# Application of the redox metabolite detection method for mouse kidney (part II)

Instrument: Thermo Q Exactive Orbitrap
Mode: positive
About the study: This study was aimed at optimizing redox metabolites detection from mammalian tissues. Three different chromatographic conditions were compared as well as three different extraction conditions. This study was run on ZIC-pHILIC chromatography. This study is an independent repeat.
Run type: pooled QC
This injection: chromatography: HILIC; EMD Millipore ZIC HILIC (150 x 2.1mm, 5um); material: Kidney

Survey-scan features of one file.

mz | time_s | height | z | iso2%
778.537 | 110 | 4.6e5 | 1 | -
822.596 | 110 | 4.6e5 | 1 | -
754.537 | 110 | 4.4e5 | 1 | -
90.066 | 110 | 4.3e5 | - | -
772.582 | 110 | 4.2e5 | 1 | -
92.733 | 110 | 4.0e5 | - | -
88.286 | 110 | 4.0e5 | - | -
538.519 | 110 | 3.7e5 | - | -
90.956 | 110 | 3.6e5 | - | -
89.954 | 110 | 3.3e5 | - | -
746.604 | 112 | 2.0e6 | 1 | 14
536.165 | 112 | 1.0e6 | 1 | 31
796.581 | 112 | 4.3e5 | 1 | -
858.597 | 112 | 3.3e5 | 1 | -
730.538 | 113 | 7.3e5 | 1 | -
718.573 | 113 | 6.3e5 | 1 | -
81.618 | 113 | 5.8e5 | - | -
764.612 | 113 | 4.9e5 | - | -
87.176 | 113 | 4.0e5 | - | -
758.569 | 115 | 4.4e7 | - | -
760.584 | 115 | 2.6e7 | 1 | -
734.569 | 115 | 1.9e7 | 1 | 12
787.603 | 115 | 5.2e6 | - | -
732.553 | 115 | 4.8e6 | 1 | -
756.553 | 115 | 3.1e6 | - | -
376.259 | 115 | 2.9e6 | 1 | -
88.176 | 115 | 1.5e6 | - | -
706.538 | 115 | 1.4e6 | 1 | 13
84.285 | 115 | 1.4e6 | - | -
84.283 | 115 | 1.1e6 | - | -
720.588 | 115 | 7.9e5 | 1 | -
811.664 | 115 | 7.7e5 | - | -
796.615 | 115 | 6.8e5 | - | -
84.395 | 115 | 5.3e5 | - | -
81.617 | 115 | 4.9e5 | - | -
442.037 | 115 | 4.8e5 | - | -
746.568 | 115 | 4.6e5 | 1 | -
84.507 | 115 | 4.1e5 | - | -
369.351 | 115 | 3.5e5 | - | -
393.285 | 116 | 1.4e7 | 1 | 4
449.348 | 116 | 6.6e6 | 1 | 3
421.317 | 116 | 4.0e6 | 1 | -
744.589 | 116 | 1.9e6 | 1 | -
304.175 | 116 | 7.0e5 | - | -
78.173 | 116 | 6.1e5 | - | -
785.651 | 116 | 4.4e5 | - | -
701.559 | 117 | 1.1e7 | 1 | -
77.950 | 117 | 3.6e5 | - | -
78.286 | 117 | 3.4e5 | - | -
703.574 | 119 | 2.6e7 | 1 | 11
78.174 | 119 | 8.5e5 | - | -
689.559 | 119 | 6.5e5 | 1 | -
601.334 | 119 | 5.8e5 | - | -
812.669 | 119 | 4.6e5 | - | -
621.303 | 119 | 3.3e5 | - | -
456.405 | 120 | 3.4e5 | - | -
526.293 | 122 | 1.8e6 | 1 | -
454.389 | 122 | 1.1e6 | 1 | -
502.292 | 122 | 1.0e6 | 1 | -
731.606 | 122 | 3.8e5 | 1 | -
550.386 | 122 | 3.2e5 | - | -
428.373 | 123 | 3.5e6 | 1 | 5
568.339 | 123 | 3.4e6 | 1 | 8
448.342 | 123 | 2.3e6 | - | -
482.324 | 123 | 1.4e6 | 1 | -
452.373 | 123 | 9.2e5 | 1 | -
228.195 | 123 | 7.4e5 | - | -
583.323 | 123 | 6.7e5 | 1 | -
552.402 | 123 | 6.2e5 | - | -
538.386 | 123 | 4.9e5 | - | -
184.073 | 123 | 4.6e5 | - | -
580.361 | 123 | 4.3e5 | - | -
472.341 | 123 | 3.7e5 | - | -
526.313 | 123 | 3.2e5 | - | -
524.371 | 125 | 3.2e7 | 1 | 5
522.355 | 125 | 7.6e6 | 1 | -
426.357 | 125 | 5.1e6 | 1 | -
331.204 | 125 | 3.3e5 | - | -
544.339 | 126 | 3.3e6 | 1 | -
125.015 | 126 | 2.5e6 | - | -
546.355 | 126 | 1.2e6 | 1 | -
510.355 | 126 | 1.1e6 | 1 | -
480.308 | 126 | 5.9e5 | 1 | -
814.687 | 126 | 5.0e5 | 1 | -
236.149 | 126 | 3.8e5 | - | -
400.342 | 128 | 1.1e7 | 1 | 5
520.340 | 128 | 1.1e7 | 1 | -
424.342 | 128 | 3.5e6 | 1 | -
454.292 | 128 | 1.4e6 | 1 | -
542.323 | 128 | 4.3e5 | - | -
438.297 | 128 | 3.9e5 | - | -
113.060 | 128 | 3.6e5 | - | -
496.339 | 129 | 7.3e7 | 1 | 5
74.096 | 129 | 1.8e7 | - | -
238.089 | 129 | 3.8e6 | 1 | 33
482.360 | 129 | 3.0e6 | 1 | 6
518.322 | 129 | 1.6e6 | 1 | -
238.115 | 129 | 1.4e6 | - | -
238.079 | 129 | 8.9e5 | - | -
494.324 | 129 | 7.5e5 | 1 | -
115.054 | 129 | 5.7e5 | - | -
613.351 | 129 | 4.0e5 | - | -
725.556 | 129 | 3.5e5 | 1 | -
240.114 | 129 | 3.5e5 | - | -
398.326 | 131 | 2.3e6 | 1 | -
372.310 | 131 | 1.9e6 | 1 | -
813.682 | 131 | 9.4e5 | - | -
180.065 | 131 | 3.6e5 | - | -
368.279 | 131 | 3.4e5 | - | -
371.326 | 131 | 3.4e5 | - | -
238.099 | 132 | 5.6e8 | 1 | 31
239.097 | 132 | 2.5e6 | - | -
220.088 | 132 | 1.5e6 | - | -
181.059 | 132 | 7.9e5 | - | -
396.310 | 132 | 7.8e5 | - | -
222.086 | 132 | 5.2e5 | - | -
508.376 | 132 | 4.0e5 | - | -
534.295 | 132 | 3.2e5 | - | -
125.015 | 134 | 7.0e6 | 1 | 30
370.295 | 134 | 6.8e5 | - | -
235.090 | 134 | 6.0e5 | - | -
241.093 | 134 | 5.2e5 | - | -
416.337 | 134 | 4.1e5 | - | -
211.180 | 134 | 3.4e5 | - | -
238.198 | 135 | 8.1e5 | - | -
163.031 | 135 | 4.5e5 | - | -
179.062 | 136 | 2.4e6 | - | -
224.083 | 138 | 7.8e7 | 1 | 32
207.057 | 138 | 8.0e6 | 1 | 31
343.295 | 138 | 1.4e6 | 1 | -
400.115 | 138 | 5.8e5 | - | -
344.279 | 138 | 5.2e5 | - | -
300.289 | 138 | 5.0e5 | 1 | -
226.076 | 139 | 3.5e5 | - | -
74.096 | 142 | 1.6e7 | 1 | -
254.094 | 142 | 8.9e6 | 1 | 32
135.101 | 142 | 1.6e6 | - | -
253.100 | 142 | 1.4e6 | - | -
304.248 | 142 | 4.2e5 | - | -
188.074 | 144 | 1.9e6 | - | -
619.163 | 144 | 1.0e6 | 1 | -
230.138 | 144 | 6.4e5 | - | -
251.084 | 144 | 6.1e5 | - | -
316.248 | 144 | 5.3e5 | - | -
218.066 | 144 | 4.2e5 | - | -
174.112 | 145 | 6.1e5 | - | -
416.110 | 147 | 7.1e6 | 1 | 28
430.126 | 147 | 1.9e6 | 1 | 30
461.168 | 147 | 1.0e6 | - | -
192.159 | 147 | 6.7e5 | - | -
223.052 | 147 | 5.0e5 | 1 | 31
231.170 | 147 | 3.9e5 | - | -
438.092 | 147 | 3.8e5 | - | -
216.123 | 147 | 3.5e5 | - | -
239.066 | 148 | 3.0e6 | 1 | -
284.196 | 148 | 1.0e6 | 1 | -
288.216 | 148 | 8.8e5 | 1 | -
239.148 | 148 | 5.9e5 | - | -
287.232 | 148 | 5.2e5 | - | -
256.175 | 148 | 4.1e5 | - | -
172.097 | 148 | 3.8e5 | - | -
240.078 | 154 | 1.2e7 | 1 | 33
237.105 | 156 | 2.5e6 | - | -
195.122 | 156 | 2.2e6 | 1 | -
221.110 | 157 | 9.7e7 | 1 | 4
74.096 | 157 | 1.6e7 | - | -
102.128 | 157 | 7.6e5 | - | -
222.109 | 157 | 5.7e5 | - | -
167.081 | 160 | 5.1e5 | - | -
194.081 | 160 | 3.2e5 | - | -
240.060 | 165 | 3.5e5 | - | -
238.063 | 166 | 1.1e6 | - | -
74.096 | 171 | 1.3e7 | - | -
151.096 | 172 | 2.0e6 | 1 | -
170.045 | 172 | 1.3e6 | 1 | -
168.123 | 172 | 8.6e5 | - | -
251.123 | 173 | 1.4e6 | 1 | -
260.185 | 173 | 8.6e5 | 1 | -
188.055 | 175 | 1.0e6 | 1 | -
430.126 | 176 | 6.9e5 | 1 | -
316.211 | 178 | 8.3e5 | 1 | -
144.982 | 185 | 1.8e6 | 1 | 46
123.050 | 190 | 3.4e5 | - | -
123.055 | 193 | 5.3e7 | 1 | -
124.052 | 193 | 3.9e5 | - | -
148.043 | 194 | 1.7e6 | 1 | 5
153.066 | 196 | 1.2e6 | 1 | -
74.096 | 199 | 1.1e7 | - | -
250.093 | 203 | 3.6e6 | 1 | -
246.170 | 203 | 1.3e6 | 1 | -
445.978 | 205 | 6.4e6 | 1 | 11
427.117 | 206 | 5.3e5 | 1 | -
474.009 | 211 | 3.1e6 | 1 | 12
450.933 | 212 | 7.6e5 | 1 | 15
466.907 | 212 | 4.5e5 | 1 | 21
413.137 | 215 | 3.4e5 | 1 | -
74.096 | 217 | 8.5e6 | - | -
185.092 | 221 | 2.8e6 | 1 | -
434.935 | 222 | 3.6e6 | 1 | 15
817.933 | 222 | 5.7e5 | - | -
420.955 | 224 | 9.8e5 | 1 | -
113.071 | 227 | 3.6e5 | - | -
414.006 | 231 | 8.5e7 | 1 | 8
418.961 | 231 | 1.4e7 | 1 | -
814.933 | 231 | 8.8e6 | 1 | 23
442.037 | 231 | 3.0e6 | 1 | 8
809.978 | 231 | 1.8e6 | 1 | 24
378.968 | 231 | 3.5e5 | 1 | -
232.154 | 233 | 6.6e6 | 1 | 1
257.076 | 233 | 1.5e6 | 1 | -
239.139 | 233 | 8.4e5 | - | -
491.983 | 233 | 4.9e5 | - | -
413.983 | 235 | 3.9e5 | - | -
150.112 | 237 | 3.8e5 | - | -
191.048 | 243 | 3.0e6 | 1 | 5
190.107 | 243 | 7.6e5 | 1 | -
189.123 | 243 | 3.7e5 | - | -
74.096 | 244 | 8.0e6 | - | -
172.097 | 244 | 6.5e5 | 1 | -
836.915 | 246 | 5.9e5 | 1 | 23
74.096 | 247 | 7.6e6 | - | -
268.103 | 250 | 1.8e7 | 1 | 1
134.027 | 252 | 1.2e6 | 1 | -
74.096 | 255 | 8.2e6 | 1 | -
275.015 | 255 | 6.6e5 | 1 | 10
180.086 | 255 | 6.4e5 | - | -
217.118 | 255 | 4.4e5 | - | -
220.118 | 256 | 6.2e6 | 1 | 1
440.943 | 256 | 5.7e5 | 1 | -
257.113 | 257 | 8.7e5 | 1 | -
339.264 | 259 | 4.3e5 | 1 | -
74.096 | 265 | 7.7e6 | - | -
157.170 | 265 | 3.8e5 | 1 | -
139.050 | 266 | 3.6e5 | - | -
289.055 | 269 | 3.4e5 | 1 | -
136.062 | 272 | 6.1e6 | 1 | -
124.087 | 272 | 1.3e6 | - | -
334.113 | 272 | 4.8e5 | - | -
176.092 | 272 | 3.6e5 | - | -
166.086 | 277 | 1.5e6 | - | -
416.111 | 283 | 4.0e5 | 1 | 33
218.138 | 286 | 4.3e6 | 1 | -
114.066 | 286 | 3.7e6 | 1 | -
141.066 | 289 | 5.5e5 | - | -
166.086 | 292 | 7.5e6 | 1 | -
74.096 | 292 | 7.1e6 | - | -
120.081 | 293 | 2.1e6 | 1 | -
176.113 | 293 | 8.1e5 | - | -
413.137 | 293 | 6.2e5 | - | -
113.034 | 296 | 3.5e5 | - | -
158.117 | 298 | 3.9e6 | 1 | -
427.074 | 301 | 8.9e5 | 1 | 8
74.096 | 304 | 7.1e6 | - | -
159.028 | 304 | 2.8e6 | - | -
74.096 | 310 | 6.8e6 | - | -
159.028 | 311 | 5.4e6 | - | -
137.046 | 314 | 8.5e7 | 1 | -
182.103 | 314 | 7.9e6 | 1 | -
240.109 | 314 | 3.5e5 | - | -
138.043 | 316 | 1.2e6 | 1 | -
148.060 | 316 | 5.5e5 | - | -
74.096 | 319 | 7.2e6 | - | -
159.028 | 319 | 6.7e6 | 1 | -
295.066 | 319 | 3.0e6 | 1 | -
175.001 | 319 | 1.4e6 | 1 | 9
144.102 | 319 | 1.4e6 | - | -
137.041 | 319 | 6.4e5 | - | -
74.096 | 322 | 6.8e6 | - | -
144.102 | 323 | 5.0e6 | - | -
74.096 | 328 | 6.9e6 | - | -
144.102 | 331 | 9.6e6 | - | -
132.102 | 331 | 4.8e6 | 1 | -
121.072 | 331 | 6.1e5 | - | -
401.250 | 331 | 3.3e5 | 1 | -
162.076 | 332 | 8.2e6 | - | -
262.164 | 332 | 2.4e6 | 1 | 1
271.140 | 332 | 5.0e5 | 1 | -
144.102 | 335 | 9.8e6 | 1 | -
132.102 | 335 | 5.1e6 | 1 | -
217.068 | 335 | 1.7e6 | 1 | -
130.050 | 338 | 3.1e6 | - | -
86.096 | 338 | 8.0e5 | - | -
212.113 | 338 | 4.5e5 | - | -
162.076 | 341 | 5.2e7 | - | -
116.070 | 341 | 1.5e6 | - | -
184.058 | 341 | 1.2e6 | - | -
407.184 | 343 | 4.1e5 | - | -
198.087 | 344 | 4.6e5 | 1 | -
162.076 | 347 | 6.6e7 | 1 | 1
145.049 | 347 | 1.9e6 | 1 | -
84.044 | 347 | 5.5e5 | - | -
130.050 | 349 | 6.1e6 | 1 | -
116.070 | 349 | 2.1e6 | 1 | -
430.156 | 349 | 1.6e6 | 1 | 3
204.044 | 349 | 9.3e5 | 1 | 48
204.115 | 349 | 4.1e5 | - | -
204.132 | 349 | 3.5e5 | - | -
74.096 | 350 | 6.3e6 | - | -
76.076 | 350 | 4.6e5 | - | -
575.124 | 350 | 4.0e5 | - | -
162.069 | 350 | 4.0e5 | - | -
307.043 | 352 | 5.3e6 | 1 | 8
204.113 | 352 | 4.3e5 | - | -
537.168 | 353 | 3.4e5 | - | -
204.123 | 354 | 6.5e7 | 1 | 1
137.046 | 356 | 4.6e7 | 1 | -
269.087 | 356 | 2.9e7 | 1 | 1
314.145 | 356 | 6.3e6 | - | -
138.049 | 356 | 2.5e6 | 1 | -
559.151 | 356 | 2.4e6 | 1 | -
357.188 | 357 | 4.3e5 | - | -
291.069 | 359 | 1.4e7 | 1 | 1
138.043 | 359 | 6.7e5 | - | -
313.051 | 359 | 3.9e5 | - | -
118.090 | 360 | 1.3e6 | - | -
315.149 | 360 | 7.8e5 | 1 | -
132.102 | 362 | 2.7e6 | - | -
86.096 | 362 | 5.4e5 | - | -
119.092 | 362 | 3.2e5 | - | -
118.051 | 363 | 6.7e5 | - | -
139.119 | 363 | 4.7e5 | - | -
118.086 | 366 | 3.1e8 | 1 | -
235.165 | 366 | 1.6e6 | 1 | -
119.083 | 366 | 1.1e6 | 1 | -
133.032 | 368 | 6.4e5 | - | -
118.121 | 369 | 4.8e5 | - | -
118.095 | 369 | 4.1e5 | - | -
150.058 | 371 | 4.6e6 | - | -
189.087 | 371 | 1.2e6 | 1 | -
156.072 | 371 | 6.0e5 | - | -
74.096 | 372 | 6.0e6 | - | -
188.070 | 372 | 9.5e5 | 1 | -
118.083 | 374 | 7.6e5 | - | -
248.149 | 375 | 6.2e6 | 1 | 1
205.097 | 375 | 1.9e6 | 1 | -
393.169 | 378 | 4.2e5 | 1 | -
139.050 | 383 | 3.6e5 | - | -
138.055 | 389 | 7.2e6 | 1 | -
74.096 | 390 | 5.4e6 | - | -
187.036 | 390 | 8.8e5 | 1 | -
113.000 | 390 | 3.5e5 | - | -
157.061 | 393 | 7.0e5 | 1 | -
204.087 | 395 | 7.4e5 | 1 | -
244.079 | 395 | 4.6e5 | - | -
222.097 | 395 | 3.9e5 | 1 | -
74.096 | 402 | 5.1e6 | - | -
261.144 | 404 | 3.6e5 | - | -
152.057 | 408 | 4.0e5 | - | -
104.071 | 413 | 1.2e6 | - | -
170.092 | 417 | 1.8e7 | - | -
155.010 | 417 | 6.0e5 | - | -
170.092 | 422 | 2.0e7 | 1 | -
124.087 | 422 | 1.0e6 | - | -
74.096 | 423 | 4.5e6 | - | -
304.175 | 423 | 1.2e6 | 1 | 4
74.096 | 426 | 5.7e6 | - | -
120.065 | 426 | 9.5e5 | 1 | -
130.086 | 426 | 7.2e5 | - | -
72.081 | 426 | 4.1e5 | - | -
166.072 | 426 | 3.6e5 | - | -
449.032 | 428 | 2.7e6 | 1 | 8
471.014 | 429 | 5.0e5 | 1 | 8
244.094 | 431 | 6.7e5 | 1 | -
74.096 | 432 | 5.0e6 | - | -
284.098 | 432 | 1.0e6 | 1 | -
306.080 | 432 | 5.5e5 | 1 | -
786.164 | 434 | 9.9e5 | 1 | 9
394.164 | 441 | 5.0e5 | 1 | -
128.953 | 444 | 4.7e5 | - | -
116.071 | 446 | 1.1e7 | 1 | 1
122.084 | 446 | 1.5e6 | - | -
133.061 | 446 | 4.2e5 | - | -
74.096 | 447 | 5.1e6 | - | -
556.082 | 447 | 7.6e5 | 1 | 8
165.055 | 449 | 4.9e5 | 1 | -
182.081 | 450 | 2.9e6 | 1 | -
160.097 | 450 | 5.5e5 | - | -
175.058 | 450 | 4.3e5 | - | -
189.123 | 452 | 5.2e5 | 1 | -
192.108 | 452 | 3.7e5 | - | -
236.014 | 456 | 4.2e5 | - | -
143.081 | 465 | 1.6e6 | 1 | -
146.081 | 465 | 5.4e5 | - | -
161.092 | 467 | 6.3e5 | - | -
74.096 | 470 | 6.0e6 | - | -
376.026 | 470 | 2.0e6 | 1 | 11
304.139 | 470 | 1.4e6 | 1 | -
146.117 | 470 | 7.2e5 | - | -
398.008 | 470 | 5.2e5 | 1 | 12
209.003 | 470 | 3.9e5 | - | -
290.159 | 471 | 1.7e6 | 1 | -
162.104 | 471 | 1.3e6 | - | -
371.113 | 471 | 1.3e6 | 1 | 7
162.056 | 473 | 3.6e5 | - | -
162.103 | 476 | 4.8e5 | - | -
162.168 | 476 | 4.3e5 | - | -
162.100 | 476 | 3.7e5 | - | -
162.112 | 478 | 2.4e8 | 1 | 1
160.133 | 480 | 2.9e7 | 1 | 1
146.117 | 480 | 4.9e6 | 1 | -
